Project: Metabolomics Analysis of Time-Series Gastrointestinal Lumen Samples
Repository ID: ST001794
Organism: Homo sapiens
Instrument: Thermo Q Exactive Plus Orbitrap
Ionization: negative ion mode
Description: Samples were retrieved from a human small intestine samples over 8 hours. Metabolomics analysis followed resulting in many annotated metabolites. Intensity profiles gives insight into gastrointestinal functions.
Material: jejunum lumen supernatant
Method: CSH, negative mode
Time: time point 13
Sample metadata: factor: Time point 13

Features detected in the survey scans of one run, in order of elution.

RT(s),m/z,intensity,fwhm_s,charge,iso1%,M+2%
411,132.6189,9.8e4,4,-,-,-
412,393.2831,2.4e5,4,1,31,-
412,577.4130,1.8e5,4,1,41,-
412,529.2335,1.5e5,4,-,-,-
413,344.1344,1.8e5,7,-,-,-
413,212.0138,8.9e5,3,1,7,-
413,798.6443,2.8e5,3,1,46,-
413,858.6652,2.8e5,4,1,63,-
413,842.6706,2.5e5,4,1,52,-
413,878.6469,2.1e5,4,1,32,-
413,393.2935,1.9e5,2,-,-,-
413,902.6916,1.8e5,2,1,69,-
413,330.9988,1.5e5,3,-,-,-
413,279.2319,1.3e5,2,-,-,-
413,834.6212,2.7e5,3,1,50,48
413,426.9323,1.3e5,4,-,-,-
414,135.0342,2.5e5,6,-,-,-
415,218.9624,1.1e5,6,-,-,-
415,890.6929,9.7e4,3,-,-,-
416,115.9191,1.3e5,3,-,-,-
416,830.6712,1.4e5,2,1,78,-
416,637.5228,1.1e5,4,-,-,-
416,129.0905,1.0e5,3,-,-,-
417,383.1735,1.0e5,5,-,-,-
418,634.5215,7.8e5,4,1,37,35
418,344.9293,1.5e5,3,-,-,-
418,705.5511,1.2e5,4,-,-,-
418,194.9874,9.7e4,6,-,-,-
418,135.0342,2.1e5,3,-,-,-
418,156.9419,1.7e5,4,-,-,-
418,366.9924,1.3e5,6,-,-,-
418,644.5502,1.8e5,3,-,-,-
418,370.2430,1.3e5,4,-,-,-
418,418.9116,1.2e5,10,-,-,-
418,455.0124,9.4e4,4,-,-,-
419,212.9268,2.4e5,2,-,-,-
420,212.0135,7.0e5,2,-,-,-
420,527.4456,1.6e5,4,-,-,-
420,157.0855,1.2e5,5,-,-,-
420,212.1026,1.1e5,6,-,-,-
